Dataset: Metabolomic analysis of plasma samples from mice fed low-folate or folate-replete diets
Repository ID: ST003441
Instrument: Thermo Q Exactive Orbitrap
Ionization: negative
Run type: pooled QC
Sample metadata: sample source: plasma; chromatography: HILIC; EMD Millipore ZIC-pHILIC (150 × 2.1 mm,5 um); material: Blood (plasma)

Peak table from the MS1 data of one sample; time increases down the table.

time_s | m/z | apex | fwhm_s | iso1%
350 | 189.132 | 1.8e4 | 34 | -
350 | 138.988 | 1.7e4 | 40 | -
350 | 243.099 | 1.7e4 | 10 | -
351 | 393.958 | 1.8e4 | 17 | -
351 | 211.135 | 1.6e4 | 16 | -
351 | 193.087 | 1.6e4 | 81 | -
351 | 502.847 | 1.6e4 | 8 | -
353 | 299.914 | 3.4e4 | 279 | -
353 | 94.984 | 3.0e4 | 28 | -
353 | 268.947 | 2.0e4 | 8 | -
353 | 180.034 | 1.8e4 | 26 | -
353 | 430.837 | 1.7e4 | 11 | -
353 | 120.057 | 1.7e4 | 18 | -
354 | 270.102 | 2.1e4 | 13 | -
354 | 146.046 | 2.0e4 | 8 | -
355 | 346.924 | 3.1e4 | 12 | -
355 | 166.047 | 3.0e4 | 40 | -
355 | 280.237 | 1.5e4 | 10 | -
356 | 194.046 | 4.8e4 | 19 | -
356 | 251.032 | 2.4e4 | 10 | -
356 | 216.922 | 1.7e4 | 24 | -
357 | 235.954 | 1.1e5 | 12 | -
357 | 159.887 | 3.9e4 | 12 | -
357 | 273.077 | 3.1e4 | 8 | -
357 | 131.072 | 1.6e4 | 38 | -
359 | 313.932 | 1.1e5 | 12 | -
359 | 339.928 | 2.1e4 | 6 | -
359 | 184.098 | 1.8e4 | 37 | -
359 | 82.041 | 1.6e4 | 20 | -
360 | 288.058 | 1.7e4 | 26 | -
361 | 294.766 | 9.8e4 | 207 | -
361 | 177.093 | 2.8e4 | 83 | -
362 | 152.003 | 9.4e4 | 16 | -
362 | 197.082 | 1.7e4 | 20 | -
362 | 324.073 | 1.7e4 | 10 | -
362 | 251.166 | 1.7e4 | 41 | -
363 | 269.126 | 2.3e4 | 20 | -
363 | 480.866 | 1.8e4 | 18 | -
363 | 282.099 | 1.5e4 | 12 | -
365 | 141.067 | 1.6e4 | 11 | -
366 | 334.028 | 3.7e4 | 13 | -
366 | 290.182 | 2.4e4 | 10 | -
366 | 170.080 | 1.8e4 | 8 | -
366 | 136.102 | 1.7e4 | 10 | -
366 | 150.056 | 1.6e4 | 18 | -
366 | 207.140 | 1.5e4 | 23 | -
367 | 343.065 | 7.7e4 | 97 | -
367 | 311.070 | 4.9e4 | 13 | -
367 | 94.978 | 2.9e4 | 56 | -
368 | 283.165 | 4.1e4 | 12 | -
368 | 329.049 | 2.5e4 | 17 | -
368 | 371.869 | 1.8e4 | 18 | -
368 | 269.249 | 1.8e4 | 19 | -
368 | 153.067 | 1.7e4 | 32 | -
370 | 116.036 | 4.9e4 | 19 | -
370 | 173.010 | 2.5e4 | 28 | -
370 | 471.010 | 2.1e4 | 25 | -
370 | 413.880 | 2.0e4 | 18 | -
370 | 126.056 | 1.9e4 | 18 | -
370 | 178.073 | 1.7e4 | 13 | -
370 | 552.821 | 1.7e4 | 7 | -
371 | 449.026 | 6.1e4 | 14 | -
371 | 430.837 | 2.1e4 | 25 | -
371 | 157.014 | 1.8e4 | 11 | -
371 | 448.029 | 1.6e4 | 7 | -
371 | 421.042 | 1.5e4 | 7 | -
372 | 116.072 | 5.3e4 | 17 | -
372 | 478.162 | 3.1e4 | 17 | -
372 | 269.213 | 1.9e4 | 53 | -
372 | 121.066 | 1.6e4 | 16 | -
373 | 289.056 | 8.1e4 | 17 | -
373 | 527.003 | 2.7e4 | 13 | -
373 | 166.023 | 1.4e4 | 11 | -
374 | 196.073 | 1.3e5 | 16 | -
374 | 421.009 | 2.3e4 | 44 | -
374 | 268.071 | 1.5e4 | 14 | -
374 | 115.004 | 1.5e4 | 31 | -
374 | 138.056 | 1.4e4 | 8 | -
376 | 312.732 | 1.5e4 | 22 | -
377 | 217.084 | 1.8e4 | 8 | -
377 | 301.121 | 1.7e4 | 11 | -
377 | 145.124 | 1.7e4 | 41 | -
377 | 140.036 | 1.7e4 | 31 | -
378 | 119.035 | 8.3e4 | 16 | -
378 | 217.836 | 1.8e4 | 8 | -
378 | 295.770 | 1.7e4 | 8 | -
379 | 126.905 | 4.0e4 | 16 | -
379 | 215.838 | 3.7e4 | 13 | -
379 | 339.124 | 2.9e4 | 12 | -
379 | 94.984 | 2.7e4 | 10 | -
379 | 285.800 | 2.4e4 | 197 | -
379 | 241.072 | 2.0e4 | 150 | -
379 | 137.098 | 1.5e4 | 29 | -
380 | 188.037 | 5.2e4 | 17 | -
380 | 296.115 | 3.2e4 | 89 | -
380 | 144.067 | 2.5e4 | 29 | -
380 | 203.092 | 2.3e4 | 13 | -
380 | 380.979 | 2.3e4 | 18 | -
380 | 224.804 | 2.2e4 | 12 | -
380 | 144.046 | 2.2e4 | 38 | -
